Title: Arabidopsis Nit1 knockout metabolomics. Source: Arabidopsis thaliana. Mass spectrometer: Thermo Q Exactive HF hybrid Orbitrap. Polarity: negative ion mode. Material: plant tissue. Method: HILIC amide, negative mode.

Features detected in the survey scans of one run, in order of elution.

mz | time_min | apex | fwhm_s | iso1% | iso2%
351.156 | 7.65 | 2.9e5 | 7 | - | -
203.019 | 7.65 | 2.7e5 | 3 | - | -
120.011 | 7.65 | 2.5e5 | 3 | - | -
191.019 | 7.65 | 3.7e6 | 3 | 12 | -
87.007 | 7.65 | 3.7e6 | 4 | 3 | 3
131.034 | 7.65 | 3.4e6 | 7 | - | -
129.018 | 7.65 | 2.8e6 | 3 | - | -
215.032 | 7.65 | 2.4e6 | 3 | 5 | 30
188.056 | 7.65 | 2.4e6 | 3 | - | -
195.033 | 7.65 | 1.9e6 | 3 | - | -
193.035 | 7.65 | 1.9e6 | 3 | - | -
160.061 | 7.65 | 1.7e6 | 3 | - | -
338.110 | 7.65 | 1.5e6 | 3 | 9 | -
174.016 | 7.65 | 1.4e6 | 3 | - | -
106.980 | 7.65 | 1.2e6 | 5 | - | -
304.068 | 7.65 | 1.1e6 | 4 | - | -
158.045 | 7.65 | 1.1e6 | 3 | - | -
173.045 | 7.65 | 1.0e6 | 3 | - | -
193.071 | 7.65 | 1.0e6 | 3 | - | -
447.173 | 7.65 | 9.2e5 | 3 | - | -
72.992 | 7.65 | 8.6e5 | 4 | - | -
167.020 | 7.65 | 8.2e5 | 3 | - | -
144.029 | 7.65 | 8.1e5 | 3 | - | -
120.995 | 7.65 | 7.7e5 | 3 | - | -
177.076 | 7.65 | 7.5e5 | 2 | - | -
114.055 | 7.65 | 6.9e5 | 5 | - | -
194.049 | 7.65 | 6.8e5 | 2 | - | -
73.028 | 7.65 | 6.0e5 | 5 | - | -
132.029 | 7.65 | 5.9e5 | 3 | - | -
253.057 | 7.65 | 5.2e5 | 2 | - | -
209.049 | 7.65 | 5.2e5 | 3 | - | -
403.146 | 7.65 | 5.1e5 | 2 | - | -
189.996 | 7.65 | 3.9e5 | 2 | - | -
126.019 | 7.65 | 3.8e5 | 3 | - | -
204.087 | 7.65 | 3.7e5 | 2 | - | -
426.162 | 7.65 | 3.4e5 | 2 | - | -
124.006 | 7.65 | 3.0e5 | 3 | - | -
371.120 | 7.65 | 3.0e5 | 3 | - | -
295.067 | 7.66 | 1.7e6 | 3 | - | -
145.013 | 7.66 | 1.4e6 | 3 | - | -
182.990 | 7.66 | 1.1e6 | 5 | - | -
341.073 | 7.66 | 5.2e5 | 3 | - | -
373.136 | 7.66 | 3.8e5 | 3 | - | -
159.029 | 7.66 | 3.5e5 | 5 | - | -
158.082 | 7.66 | 3.4e5 | 3 | - | -
321.081 | 7.66 | 3.2e5 | 4 | - | -
147.029 | 7.67 | 3.9e6 | 4 | 7 | 19
185.021 | 7.67 | 3.1e6 | 3 | - | -
325.078 | 7.67 | 1.8e6 | 2 | - | -
238.036 | 7.67 | 1.2e6 | 2 | - | -
309.047 | 7.67 | 9.5e5 | 3 | - | -
122.024 | 7.67 | 9.5e5 | 3 | - | -
360.114 | 7.67 | 8.7e5 | 3 | - | -
260.003 | 7.67 | 5.2e5 | 3 | - | -
216.051 | 7.67 | 4.8e5 | 3 | - | -
351.057 | 7.67 | 4.2e5 | 2 | - | -
100.932 | 7.67 | 3.9e5 | 4 | - | -
189.076 | 7.67 | 3.1e5 | 5 | - | -
144.065 | 7.67 | 2.7e5 | 3 | - | -
239.059 | 7.67 | 1.1e6 | 8 | 9 | -
165.039 | 7.67 | 5.5e5 | 6 | - | -
395.096 | 7.67 | 2.7e5 | 2 | - | -
355.089 | 7.67 | 2.4e5 | 3 | - | -
359.120 | 7.68 | 3.3e6 | 3 | - | -
315.094 | 7.68 | 1.4e6 | 3 | 10 | -
177.040 | 7.68 | 1.3e6 | 5 | 7 | -
146.965 | 7.68 | 1.2e6 | 2 | - | -
254.015 | 7.68 | 5.8e5 | 4 | - | -
283.067 | 7.68 | 2.9e5 | 2 | - | -
162.040 | 7.69 | 1.4e6 | 2 | - | -
245.043 | 7.69 | 1.4e6 | 3 | - | -
234.023 | 7.69 | 1.2e6 | 5 | 8 | -
389.130 | 7.69 | 6.9e5 | 3 | - | -
247.040 | 7.69 | 4.0e5 | 2 | - | -
467.167 | 7.69 | 3.2e5 | 2 | - | -
316.088 | 7.69 | 3.1e5 | 2 | - | -
201.088 | 7.69 | 3.0e5 | 4 | - | -
146.965 | 7.70 | 2.1e6 | 4 | - | -
302.073 | 7.70 | 1.7e6 | 2 | 9 | -
119.034 | 7.70 | 2.2e6 | 2 | - | -
133.040 | 7.70 | 9.5e5 | 2 | - | -
133.007 | 7.70 | 9.3e5 | 7 | - | -
267.055 | 7.70 | 9.1e5 | 7 | 9 | -
132.987 | 7.70 | 6.6e5 | 4 | - | -
373.099 | 7.70 | 2.5e5 | 2 | - | -
388.110 | 7.70 | 2.5e5 | 3 | - | -
382.101 | 7.71 | 5.0e5 | 2 | - | -
71.013 | 7.72 | 9.7e5 | 2 | - | -
133.043 | 7.72 | 5.4e5 | 3 | - | -
500.142 | 7.74 | 2.8e5 | 2 | 29 | -
563.137 | 7.74 | 2.4e5 | 2 | - | -
217.992 | 7.74 | 2.2e6 | 16 | 5 | 1
309.119 | 7.74 | 1.0e6 | 5 | 14 | -
289.018 | 7.74 | 7.8e5 | 14 | 9 | -
260.024 | 7.74 | 6.3e5 | 2 | 17 | -
154.998 | 7.74 | 6.1e5 | 3 | - | -
203.067 | 7.74 | 5.5e5 | 2 | - | -
103.002 | 7.74 | 5.0e5 | 4 | - | -
215.019 | 7.74 | 3.9e5 | 3 | - | -
304.068 | 7.76 | 2.9e5 | 3 | 18 | -
88.039 | 7.79 | 7.1e5 | 2 | - | -
161.045 | 7.80 | 3.2e6 | 3 | 6 | -
119.034 | 7.80 | 1.9e6 | 3 | 3 | -
205.035 | 7.80 | 1.5e6 | 4 | 10 | -
101.023 | 7.80 | 7.6e5 | 8 | - | -
133.008 | 7.80 | 5.7e5 | 2 | - | -
103.002 | 7.80 | 4.7e5 | 3 | - | -
252.055 | 7.81 | 3.1e5 | 2 | - | -
261.073 | 7.81 | 2.5e5 | 2 | - | -
135.029 | 7.82 | 1.5e6 | 2 | - | -
119.034 | 7.83 | 1.5e6 | 4 | - | -
343.125 | 7.83 | 5.3e5 | 3 | 12 | -
360.115 | 7.83 | 4.9e5 | 3 | 13 | -
162.022 | 7.83 | 2.9e5 | 2 | - | -
374.094 | 7.83 | 2.8e5 | 4 | - | -
297.119 | 7.83 | 2.7e5 | 5 | 14 | -
314.088 | 7.83 | 2.4e5 | 2 | - | -
132.066 | 7.84 | 2.5e5 | 3 | - | -
193.035 | 7.85 | 4.2e5 | 3 | - | -
175.060 | 7.87 | 1.7e6 | 4 | 8 | -
133.049 | 7.87 | 9.7e5 | 3 | 9 | -
173.008 | 7.87 | 7.0e5 | 2 | - | -
174.040 | 7.88 | 2.7e6 | 4 | 7 | 1
353.099 | 7.88 | 3.7e5 | 2 | - | -
135.029 | 7.88 | 3.5e6 | 4 | - | -
237.091 | 7.88 | 5.0e5 | 2 | - | -
506.152 | 7.88 | 3.3e5 | 3 | 22 | -
523.142 | 7.88 | 3.1e5 | 3 | 28 | -
594.169 | 7.88 | 3.0e5 | 3 | 21 | -
337.078 | 7.89 | 6.7e5 | 2 | 13 | -
281.088 | 7.90 | 4.3e5 | 2 | 10 | -
245.114 | 7.90 | 3.2e5 | 2 | 11 | -
344.084 | 7.90 | 3.0e5 | 2 | 13 | -
201.051 | 7.91 | 5.0e5 | 2 | - | -
486.158 | 7.91 | 2.9e5 | 3 | 17 | -
360.115 | 7.93 | 2.9e5 | 4 | - | -
159.077 | 7.94 | 1.1e6 | 3 | 7 | -
144.029 | 7.94 | 5.4e5 | 4 | - | -
88.039 | 7.95 | 3.4e5 | 1 | - | -
252.055 | 7.96 | 5.3e5 | 2 | - | -
130.050 | 7.97 | 3.2e6 | 2 | 7 | -
163.060 | 7.97 | 3.0e6 | 3 | 8 | -
174.040 | 7.97 | 2.2e6 | 3 | 9 | -
89.023 | 7.97 | 2.1e6 | 5 | 3 | -
146.965 | 7.97 | 2.0e6 | 6 | - | -
179.001 | 7.97 | 1.7e6 | 8 | - | -
193.071 | 7.97 | 1.2e6 | 7 | 8 | -
112.984 | 7.97 | 9.1e5 | 10 | - | -
91.058 | 7.97 | 7.5e5 | 4 | - | -
117.018 | 7.97 | 3.9e5 | 4 | - | -
374.094 | 7.97 | 3.7e5 | 2 | - | -
154.998 | 7.97 | 3.0e5 | 2 | - | -
221.066 | 7.97 | 2.4e5 | 2 | - | -
221.049 | 7.97 | 2.4e5 | 3 | - | -
198.038 | 7.97 | 2.4e5 | 2 | - | -
359.120 | 7.97 | 2.4e5 | 3 | - | -
220.007 | 7.97 | 2.4e5 | 9 | - | -
207.051 | 7.98 | 2.4e6 | 5 | 6 | 16
287.052 | 7.98 | 2.1e6 | 2 | 10 | -
71.012 | 7.98 | 1.8e6 | 4 | - | -
417.079 | 7.98 | 1.3e6 | 3 | 16 | -
294.045 | 7.98 | 8.8e5 | 7 | - | -
188.056 | 7.98 | 7.9e5 | 4 | 8 | -
111.019 | 7.98 | 7.7e5 | 2 | - | -
419.141 | 7.98 | 6.3e5 | 6 | - | -
105.018 | 7.98 | 6.1e5 | 4 | - | -
173.008 | 7.98 | 3.1e5 | 5 | - | -
158.045 | 7.98 | 2.9e5 | 4 | - | -
215.115 | 7.98 | 2.7e5 | 3 | - | -
366.068 | 7.98 | 7.7e5 | 2 | - | -
277.054 | 7.98 | 2.7e5 | 7 | - | -
303.072 | 7.99 | 3.2e6 | 2 | 15 | -
128.034 | 7.99 | 2.3e6 | 20 | - | -
245.030 | 7.99 | 3.9e5 | 5 | - | -
160.061 | 8.00 | 6.4e5 | 2 | - | -
215.023 | 8.00 | 3.2e5 | 2 | - | -
367.107 | 8.00 | 2.5e5 | 2 | - | -
131.045 | 8.01 | 3.2e5 | 3 | - | -
174.051 | 8.01 | 2.9e5 | 2 | - | -
365.070 | 8.01 | 2.4e5 | 4 | - | -
91.002 | 8.03 | 2.1e6 | 28 | - | -
449.152 | 8.03 | 3.5e5 | 6 | - | -
346.099 | 8.04 | 3.0e6 | 2 | 10 | 3
493.178 | 8.04 | 1.1e6 | 2 | 16 | -
146.081 | 8.04 | 8.1e5 | 3 | - | -
159.077 | 8.04 | 6.2e5 | 3 | 4 | -
319.080 | 8.04 | 3.0e5 | 3 | - | -
329.109 | 8.05 | 2.8e6 | 3 | 13 | 3
283.104 | 8.05 | 2.0e6 | 3 | 11 | -
341.091 | 8.05 | 2.9e5 | 3 | - | -
251.077 | 8.05 | 2.6e5 | 3 | - | -
78.958 | 8.06 | 4.5e5 | 1 | - | -
395.096 | 8.06 | 1.6e6 | 3 | 14 | 7
183.974 | 8.06 | 2.8e5 | 3 | - | -
351.070 | 8.07 | 2.1e6 | 3 | 9 | 3
302.073 | 8.07 | 1.6e6 | 3 | 8 | 15
239.077 | 8.07 | 1.1e6 | 3 | 8 | -
310.057 | 8.09 | 6.1e5 | 2 | 21 | -
210.910 | 8.09 | 2.8e5 | 6 | - | -
190.951 | 8.09 | 2.7e5 | 5 | - | -
146.045 | 8.09 | 2.5e5 | 6 | - | -
222.978 | 8.10 | 1.2e6 | 5 | - | -
356.953 | 8.10 | 3.6e5 | 4 | - | -
74.023 | 8.11 | 5.9e5 | 1 | - | -
427.118 | 8.11 | 3.2e5 | 3 | 16 | -
278.052 | 8.12 | 8.6e5 | 4 | 12 | -
233.078 | 8.12 | 4.2e5 | 3 | - | -
85.028 | 8.12 | 2.7e5 | 4 | - | -
202.035 | 8.13 | 3.8e6 | 5 | 9 | -
295.104 | 8.13 | 2.1e6 | 2 | 10 | -
78.958 | 8.13 | 1.8e6 | 5 | - | -
129.018 | 8.13 | 1.3e6 | 3 | 4 | -
305.045 | 8.13 | 1.0e6 | 5 | 9 | -
285.086 | 8.13 | 9.7e5 | 2 | - | -
72.992 | 8.13 | 7.9e5 | 3 | - | -
195.962 | 8.13 | 6.9e5 | 6 | - | -
244.960 | 8.13 | 4.7e5 | 5 | - | -
193.035 | 8.13 | 4.0e5 | 4 | - | -
252.026 | 8.13 | 3.6e5 | 4 | - | -
389.130 | 8.13 | 3.5e5 | 3 | - | -
407.096 | 8.13 | 3.4e5 | 5 | - | -
111.008 | 8.13 | 3.3e5 | 5 | - | -
88.987 | 8.13 | 2.8e5 | 4 | - | -
375.060 | 8.13 | 2.8e5 | 2 | - | -
189.004 | 8.13 | 2.8e5 | 2 | - | -
99.008 | 8.13 | 2.6e5 | 5 | - | -
345.104 | 8.13 | 2.5e5 | 6 | - | -
223.028 | 8.13 | 3.1e6 | 6 | 8 | 5
74.023 | 8.13 | 3.0e6 | 3 | - | -
135.017 | 8.13 | 1.7e6 | 4 | - | -
89.023 | 8.13 | 1.4e6 | 6 | - | -
133.019 | 8.13 | 1.2e6 | 4 | - | -
132.985 | 8.13 | 1.1e6 | 3 | - | -
320.054 | 8.13 | 1.1e6 | 2 | - | -
133.040 | 8.13 | 1.0e6 | 2 | - | -
133.007 | 8.13 | 9.9e5 | 3 | - | -
259.091 | 8.13 | 8.4e5 | 3 | - | -
225.004 | 8.13 | 8.4e5 | 7 | - | -
239.059 | 8.13 | 6.9e5 | 3 | - | -
232.931 | 8.13 | 6.6e5 | 4 | 16 | -
174.040 | 8.13 | 5.9e5 | 4 | - | -
230.043 | 8.13 | 5.7e5 | 3 | - | -
163.024 | 8.13 | 5.3e5 | 5 | - | -
133.005 | 8.13 | 5.0e5 | 2 | - | -
419.141 | 8.13 | 4.7e5 | 4 | 28 | -
204.087 | 8.13 | 4.4e5 | 3 | - | -
72.008 | 8.13 | 4.0e5 | 3 | - | -
255.000 | 8.13 | 4.0e5 | 6 | - | -
375.114 | 8.13 | 3.6e5 | 3 | - | -
186.038 | 8.13 | 3.3e5 | 6 | - | -
271.010 | 8.13 | 3.3e5 | 3 | - | -
103.002 | 8.13 | 3.0e5 | 4 | - | -
291.048 | 8.13 | 2.9e5 | 4 | - | -
269.070 | 8.13 | 2.8e5 | 7 | - | -
236.089 | 8.13 | 2.8e5 | 2 | - | -
119.047 | 8.13 | 2.8e5 | 2 | - | -
275.065 | 8.13 | 2.7e5 | 3 | - | -
144.029 | 8.13 | 2.5e5 | 4 | - | -
289.019 | 8.13 | 2.4e5 | 7 | - | -
342.036 | 8.13 | 2.4e5 | 2 | - | -
321.059 | 8.14 | 7.1e5 | 4 | - | -
160.061 | 8.14 | 6.9e5 | 2 | - | -
184.024 | 8.14 | 5.7e5 | 3 | - | -
319.031 | 8.14 | 2.9e5 | 8 | - | -
265.039 | 8.14 | 2.8e5 | 7 | - | -
204.051 | 8.14 | 2.7e5 | 2 | - | -
160.024 | 8.15 | 1.7e6 | 2 | - | -
235.046 | 8.15 | 1.3e6 | 6 | 8 | -
215.023 | 8.15 | 9.4e5 | 2 | - | -
370.099 | 8.15 | 9.3e5 | 2 | - | -
275.041 | 8.15 | 4.9e5 | 4 | - | -
304.034 | 8.15 | 4.8e5 | 3 | - | -
203.103 | 8.15 | 3.8e5 | 3 | - | -
272.018 | 8.15 | 3.5e5 | 2 | - | -
340.089 | 8.15 | 2.8e5 | 2 | - | -
101.023 | 8.16 | 1.6e6 | 9 | 6 | -
132.986 | 8.16 | 6.5e5 | 2 | - | -
332.084 | 8.16 | 3.4e5 | 3 | - | -
205.035 | 8.16 | 3.3e5 | 4 | - | -
286.057 | 8.16 | 3.3e5 | 2 | - | -
203.028 | 8.16 | 3.0e5 | 6 | - | -
138.970 | 8.17 | 1.5e6 | 2 | - | -
94.980 | 8.17 | 3.1e5 | 2 | - | -
243.062 | 8.19 | 4.8e5 | 5 | 13 | -
133.040 | 8.19 | 4.7e5 | 3 | - | -
217.992 | 8.20 | 8.5e5 | 6 | 7 | -
245.030 | 8.20 | 5.3e5 | 3 | - | -
132.066 | 8.21 | 2.9e6 | 2 | 5 | -
231.098 | 8.21 | 1.1e6 | 3 | 12 | -
91.002 | 8.22 | 1.9e6 | 8 | - | -
210.007 | 8.22 | 1.8e6 | 2 | 5 | 4
124.006 | 8.22 | 9.9e5 | 2 | - | -
166.017 | 8.22 | 8.3e5 | 2 | - | -
344.040 | 8.23 | 4.0e5 | 3 | - | -
160.061 | 8.24 | 1.1e6 | 4 | 6 | -
300.073 | 8.24 | 7.0e5 | 2 | 12 | -
188.056 | 8.25 | 8.6e5 | 3 | 10 | -
271.069 | 8.25 | 6.4e5 | 3 | - | -
256.083 | 8.25 | 4.3e5 | 3 | - | -
122.024 | 8.25 | 2.5e5 | 3 | - | -
118.050 | 8.26 | 2.9e6 | 3 | - | -
255.054 | 8.26 | 2.7e6 | 3 | 9 | 2
74.023 | 8.26 | 2.4e6 | 1 | 2 | -
146.965 | 8.26 | 2.3e6 | 3 | - | -
89.023 | 8.26 | 2.1e6 | 3 | - | -
402.089 | 8.26 | 1.6e6 | 2 | 16 | -
353.036 | 8.26 | 9.6e5 | 7 | 16 | -
174.040 | 8.26 | 7.8e5 | 3 | - | -
224.077 | 8.26 | 5.1e5 | 6 | 11 | -
335.026 | 8.26 | 5.0e5 | 4 | - | -
305.045 | 8.26 | 4.7e5 | 8 | - | -
220.046 | 8.26 | 4.0e5 | 2 | - | -
229.937 | 8.26 | 4.0e5 | 7 | - | -
291.047 | 8.26 | 3.7e5 | 4 | - | -
248.922 | 8.26 | 3.4e5 | 4 | - | -
239.059 | 8.26 | 3.4e5 | 3 | - | -
184.024 | 8.26 | 3.3e5 | 4 | - | -
96.968 | 8.26 | 2.9e5 | 4 | - | -
192.023 | 8.26 | 2.8e5 | 3 | - | -
175.060 | 8.26 | 2.7e5 | 2 | - | -
308.992 | 8.26 | 2.6e5 | 3 | - | -
158.045 | 8.26 | 2.6e5 | 3 | - | -
332.084 | 8.26 | 2.5e5 | 2 | - | -
163.060 | 8.27 | 2.6e6 | 3 | 7 | -
207.051 | 8.27 | 2.2e6 | 3 | 11 | 11
71.012 | 8.27 | 1.8e6 | 3 | 2 | -
193.035 | 8.27 | 1.3e6 | 4 | 6 | 17
290.088 | 8.27 | 1.1e6 | 3 | 10 | -
72.992 | 8.27 | 8.2e5 | 2 | - | -
112.984 | 8.27 | 7.4e5 | 13 | - | -
131.034 | 8.27 | 7.3e5 | 4 | - | -
321.083 | 8.27 | 6.8e5 | 6 | 8 | -
237.044 | 8.27 | 6.3e5 | 3 | - | -
254.015 | 8.27 | 5.2e5 | 3 | - | -
75.007 | 8.27 | 4.5e5 | 2 | - | -
241.081 | 8.27 | 4.5e5 | 2 | - | -
374.094 | 8.27 | 3.8e5 | 3 | - | -
375.091 | 8.27 | 3.7e5 | 5 | - | -
258.071 | 8.27 | 3.6e5 | 2 | - | -
103.002 | 8.27 | 3.2e5 | 3 | - | -
154.998 | 8.27 | 3.2e5 | 3 | - | -
339.094 | 8.27 | 3.2e5 | 3 | - | -
242.052 | 8.27 | 3.2e5 | 2 | - | -
145.061 | 8.27 | 2.7e5 | 3 | - | -
113.023 | 8.27 | 2.7e5 | 9 | - | -
236.089 | 8.27 | 2.4e5 | 2 | - | -
384.079 | 8.27 | 2.4e5 | 3 | - | -
74.023 | 8.27 | 3.8e6 | 2 | 2 | -
312.095 | 8.27 | 1.7e6 | 5 | - | -
376.110 | 8.27 | 5.1e5 | 3 | - | -
233.024 | 8.27 | 3.7e5 | 2 | - | -
213.078 | 8.27 | 3.1e5 | 18 | - | -
131.082 | 8.27 | 2.5e5 | 2 | - | -
515.210 | 8.29 | 8.6e5 | 2 | 23 | -
245.114 | 8.29 | 3.8e5 | 3 | - | -
220.065 | 8.29 | 2.7e5 | 3 | - | -
453.102 | 8.30 | 1.3e6 | 6 | 15 | -
101.026 | 8.30 | 6.5e5 | 3 | - | -
607.174 | 8.30 | 3.7e5 | 2 | - | -
471.076 | 8.30 | 2.8e5 | 5 | - | -
515.162 | 8.31 | 3.7e5 | 3 | - | -
491.162 | 8.31 | 3.3e6 | 3 | 22 | -
281.088 | 8.31 | 5.7e5 | 3 | - | -
505.178 | 8.31 | 4.6e5 | 3 | - | -
460.167 | 8.31 | 3.6e5 | 4 | - | -
75.914 | 8.31 | 3.1e5 | 2 | - | -
521.173 | 8.32 | 1.8e6 | 4 | 20 | 4
477.148 | 8.32 | 1.7e6 | 3 | 19 | -
96.778 | 8.32 | 1.5e6 | 3 | - | -
96.780 | 8.32 | 7.7e5 | 3 | - | -
61.986 | 8.32 | 7.3e5 | 4 | - | -
549.168 | 8.32 | 7.3e5 | 4 | 28 | -
85.277 | 8.32 | 5.3e5 | 3 | - | -
729.233 | 8.32 | 5.2e5 | 3 | - | -
623.205 | 8.32 | 3.2e5 | 3 | - | -
85.279 | 8.32 | 2.5e5 | 3 | - | -
187.941 | 8.33 | 2.0e6 | 8 | - | -
160.061 | 8.33 | 1.6e6 | 1 | 8 | -
533.136 | 8.33 | 1.4e6 | 5 | 21 | -
455.102 | 8.33 | 8.7e5 | 5 | 11 | -
663.200 | 8.33 | 8.7e5 | 3 | 24 | -
101.026 | 8.33 | 7.9e5 | 3 | - | -
431.104 | 8.33 | 5.3e5 | 4 | 15 | -
577.163 | 8.33 | 3.5e5 | 3 | - | -
583.128 | 8.33 | 2.5e5 | 2 | - | -
502.178 | 8.34 | 1.2e6 | 2 | - | -
311.099 | 8.34 | 1.0e6 | 3 | - | -
439.086 | 8.34 | 3.6e5 | 4 | - | -
588.156 | 8.34 | 8.4e5 | 2 | 23 | -
345.083 | 8.36 | 5.7e5 | 2 | - | -
192.069 | 8.36 | 4.1e5 | 3 | - | -
385.099 | 8.36 | 2.7e5 | 3 | - | -
226.039 | 8.38 | 5.4e5 | 3 | 9 | -
313.114 | 8.38 | 3.9e6 | 2 | 13 | 3
359.120 | 8.38 | 2.5e6 | 2 | 15 | 3
538.178 | 8.38 | 7.2e5 | 2 | 25 | -
349.091 | 8.38 | 4.1e5 | 2 | 13 | 35
227.936 | 8.38 | 2.9e5 | 8 | - | -
505.142 | 8.38 | 2.8e5 | 3 | - | -
447.136 | 8.39 | 6.7e5 | 3 | 16 | -
